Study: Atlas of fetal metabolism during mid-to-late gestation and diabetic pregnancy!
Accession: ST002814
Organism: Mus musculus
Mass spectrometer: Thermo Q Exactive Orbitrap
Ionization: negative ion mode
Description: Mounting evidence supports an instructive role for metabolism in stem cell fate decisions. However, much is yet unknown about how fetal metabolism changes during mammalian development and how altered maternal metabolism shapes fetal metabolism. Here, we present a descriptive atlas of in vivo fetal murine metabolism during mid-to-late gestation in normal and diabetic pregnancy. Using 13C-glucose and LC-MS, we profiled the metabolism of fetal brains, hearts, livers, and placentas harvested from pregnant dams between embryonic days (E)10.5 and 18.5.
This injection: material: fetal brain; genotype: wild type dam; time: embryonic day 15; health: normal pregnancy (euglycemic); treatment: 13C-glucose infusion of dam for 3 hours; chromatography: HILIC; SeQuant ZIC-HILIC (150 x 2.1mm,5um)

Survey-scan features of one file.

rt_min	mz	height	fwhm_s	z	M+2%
12.15	250.0356	6.0e4	97	-	-
12.15	166.9558	5.3e4	110	-	-
12.15	206.9485	4.7e4	83	-	-
12.15	290.0281	2.5e4	69	-	-
12.15	683.1266	1.8e4	14	-	-
12.15	280.9028	1.3e4	59	-	-
12.20	184.9664	9.2e4	117	-	-
12.20	173.9561	7.4e4	72	1	-
12.20	174.9533	5.1e4	69	-	-
12.20	138.9399	3.1e4	96	-	-
12.20	220.9350	2.9e4	86	-	-
12.20	116.9139	2.7e4	58	-	-
12.20	112.0024	1.6e4	34	-	-
12.20	313.9298	1.5e4	73	-	-
12.20	194.9121	1.5e4	38	-	-
12.20	184.9367	1.3e4	28	-	-
12.27	154.9457	9.4e4	73	-	-
12.27	287.0378	4.6e4	17	-	-
12.27	243.0801	3.6e4	14	-	-
12.27	285.0369	3.6e4	20	-	-
12.27	241.0851	2.8e4	14	-	-
12.27	94.9694	2.2e4	68	-	-
12.27	343.0619	2.0e4	72	-	-
12.27	269.0599	1.7e4	36	-	-
12.32	185.0892	1.7e5	17	-	-
12.32	265.0562	1.5e5	17	-	-
12.32	170.9954	1.4e5	90	-	-
12.32	313.1845	1.3e5	14	-	-
12.32	182.9347	1.1e5	21	-	-
12.32	203.0873	8.5e4	40	-	-
12.32	115.9191	7.7e4	10	-	-
12.32	229.0792	7.0e4	20	-	-
12.32	219.0651	6.4e4	33	-	-
12.32	245.0223	6.4e4	14	-	-
12.32	291.0542	5.2e4	17	-	-
12.32	406.9006	5.0e4	66	-	-
12.32	251.0613	4.5e4	17	-	-
12.32	269.0722	3.9e4	17	-	-
12.32	170.1000	2.5e4	34	-	-
12.32	209.0079	2.4e4	23	-	-
12.32	293.1749	2.1e4	473	-	-
12.32	156.0651	2.1e4	195	-	-
12.32	194.8731	2.0e4	28	-	-
12.32	212.0877	1.7e4	36	-	-
12.32	146.0937	1.5e4	16	-	-
12.32	281.0210	1.5e4	36	-	-
12.32	301.0642	1.3e4	33	-	-
12.37	182.9873	9.3e4	34	-	-
12.37	182.8957	8.9e4	33	-	-
12.37	462.0024	7.6e4	33	-	-
12.37	510.1304	4.0e4	26	-	-
12.37	223.0867	3.9e4	36	-	-
12.37	331.1826	3.7e4	13	-	-
12.37	184.9312	3.5e4	60	-	-
12.37	532.1130	3.5e4	23	-	-
12.37	483.9832	3.3e4	16	-	-
12.37	457.0181	2.9e4	33	-	-
12.37	145.1150	2.5e4	27	-	-
12.37	575.1121	2.2e4	30	-	-
12.37	170.0808	1.6e4	531	-	-
12.37	188.0916	1.5e4	129	-	-
12.37	511.1180	1.3e4	26	-	-
12.37	99.0067	1.3e4	20	-	-
12.44	111.0070	2.0e5	10	-	-
12.44	440.0193	1.4e5	33	-	-
12.44	94.9914	1.3e5	16	-	-
12.44	461.9874	4.0e4	30	-	-
12.44	504.1129	3.9e4	23	-	-
12.44	184.9333	3.5e4	37	-	-
12.44	526.0931	2.9e4	30	-	-
12.44	523.9924	1.7e4	23	-	-
12.44	351.1818	1.7e4	23	-	-
12.44	240.1423	1.4e4	240	-	-
12.44	190.9892	1.3e4	26	-	-
12.44	361.1491	1.3e4	340	-	-
12.44	127.0748	1.3e4	140	-	-
12.44	214.0698	1.3e4	36	-	-
12.49	146.0442	2.3e5	20	-	-
12.49	685.0946	2.2e5	20	1	15
12.49	194.0284	2.0e5	26	-	-
12.49	324.0743	1.7e5	20	-	-
12.49	172.0599	1.4e5	16	1	-
12.49	137.5310	1.2e5	20	-	-
12.49	358.0169	1.2e5	26	1	-
12.49	80.0154	1.1e5	20	-	-
12.49	502.0110	1.1e5	23	1	-
12.49	679.0804	9.1e4	20	1	-
12.49	984.1791	8.9e4	16	1	-
12.49	195.0319	8.0e4	30	-	-
12.49	173.0075	7.9e4	20	-	-
12.49	488.1349	7.5e4	20	1	-
12.49	325.0778	7.5e4	20	-	-
12.49	701.0627	6.9e4	20	1	-
12.49	490.1230	6.3e4	16	-	-
12.49	71.2377	5.1e4	13	-	-
12.49	723.0427	3.7e4	23	-	-
12.49	73.6802	3.6e4	13	-	-
12.49	129.0273	3.6e4	13	-	-
12.49	346.0572	3.2e4	20	-	-
12.49	362.0293	3.1e4	26	-	-
12.49	196.0351	2.9e4	26	-	-
12.49	184.9516	2.8e4	176	-	-
12.49	326.0811	2.8e4	13	-	-
12.49	86.0226	2.7e4	16	-	-
12.49	535.9933	2.6e4	23	-	-
12.49	501.0149	2.5e4	23	-	-
12.49	446.0162	2.4e4	23	-	-
12.49	161.0309	2.3e4	13	-	-
12.49	75.5127	2.1e4	16	-	-
12.49	441.9675	1.6e4	26	-	-
12.49	441.9819	1.5e4	16	-	-
12.49	144.0650	1.3e4	452	-	-
12.54	320.1277	2.3e5	23	1	-
12.54	424.0342	2.2e5	20	1	-
12.54	320.2140	1.5e5	23	-	-
12.54	320.1183	1.1e5	30	-	-
12.54	531.1477	8.7e4	26	1	-
12.54	182.9544	8.5e4	90	-	-
12.54	284.0399	8.5e4	20	-	-
12.54	196.0599	8.2e4	20	-	-
12.54	707.0753	7.4e4	26	-	-
12.54	358.0075	7.4e4	30	-	-
12.54	380.0274	7.0e4	16	-	-
12.54	423.0375	6.0e4	20	-	-
12.54	320.0300	5.4e4	20	-	-
12.54	150.5206	5.2e4	16	-	-
12.54	761.0877	4.7e4	20	-	-
12.54	398.0375	4.3e4	20	-	-
12.54	665.0886	3.8e4	20	-	-
12.54	306.0635	3.8e4	20	-	-
12.54	320.1076	3.5e4	16	-	-
12.54	184.9889	3.0e4	20	-	-
12.54	417.9911	2.9e4	16	-	-
12.54	687.0696	2.5e4	16	-	-
12.54	161.5326	2.0e4	16	-	-
12.54	629.1245	1.8e4	16	-	-
12.54	166.0646	1.8e4	552	-	-
12.54	172.0236	1.7e4	16	-	-
12.54	579.9876	1.5e4	13	-	-
12.54	360.0412	1.4e4	19	-	-
12.54	260.1282	1.4e4	104	-	-
12.54	248.0790	1.3e4	24	-	-
12.54	73.6790	1.3e4	13	-	-
12.60	320.0974	6.8e4	23	-	-
12.60	440.0062	6.1e4	30	1	-
12.60	320.1379	4.2e4	23	-	-
12.60	306.1655	4.0e4	26	-	-
12.60	510.1150	3.4e4	26	-	-
12.60	319.9894	3.0e4	19	-	-
12.60	112.0105	2.5e4	26	-	-
12.60	783.0669	2.4e4	20	-	-
12.60	365.0136	2.4e4	33	-	-
12.60	441.0227	1.9e4	26	-	-
12.60	729.0534	1.8e4	20	-	-
12.60	86.0232	1.7e4	341	-	-
12.60	126.0544	1.5e4	133	-	-
12.60	226.9527	1.4e4	498	-	-
12.65	320.0245	4.9e4	23	-	-
12.65	553.1308	4.8e4	30	-	-
12.65	320.1027	4.7e4	26	-	-
12.65	319.9789	3.8e4	20	-	-
12.65	379.9996	3.6e4	30	-	-
12.65	184.9865	3.5e4	71	-	-
12.65	244.1652	2.6e4	23	-	-
12.65	140.0701	2.4e4	233	-	-
12.65	182.9272	1.9e4	53	-	-
12.65	379.9884	1.9e4	23	-	-
12.65	477.9646	1.8e4	26	-	-
12.65	138.9859	1.7e4	152	-	-
12.65	88.0024	1.7e4	498	-	-
12.65	199.0963	1.3e4	368	-	-
12.71	386.0066	6.1e4	23	-	-
12.71	364.0124	4.3e4	26	-	-
12.71	258.9200	4.1e4	251	-	-
12.71	182.9958	3.1e4	26	-	-
12.71	557.9757	2.0e4	23	-	-
12.71	233.1018	1.9e4	421	-	-
12.71	302.1037	1.8e4	23	-	-
12.71	385.9941	1.6e4	26	-	-
12.76	272.8822	2.0e5	33	-	-
12.76	182.9875	8.9e4	46	-	-
12.76	192.9100	7.0e4	43	-	-
12.76	182.9800	3.6e4	39	-	-
12.76	182.9444	2.9e4	26	-	-
12.76	350.8590	2.5e4	23	-	-
12.76	115.9191	1.5e4	26	-	-
12.76	216.9270	1.4e4	109	-	-
12.76	205.1584	1.3e4	328	-	-
12.81	195.9044	2.1e5	39	1	-
12.81	183.0279	8.3e4	63	-	-
12.81	196.9018	4.9e4	49	-	-
12.81	494.1718	4.5e4	17	-	-
12.81	516.1547	4.4e4	13	-	-
12.81	290.8927	3.5e4	40	-	-
12.81	276.9312	3.1e4	144	-	-
12.81	411.0881	2.8e4	148	-	-
12.81	336.8970	2.3e4	144	-	-
12.81	538.1366	2.3e4	13	-	-
12.81	112.9357	2.1e4	16	-	-
12.81	95.0035	1.9e4	179	-	-
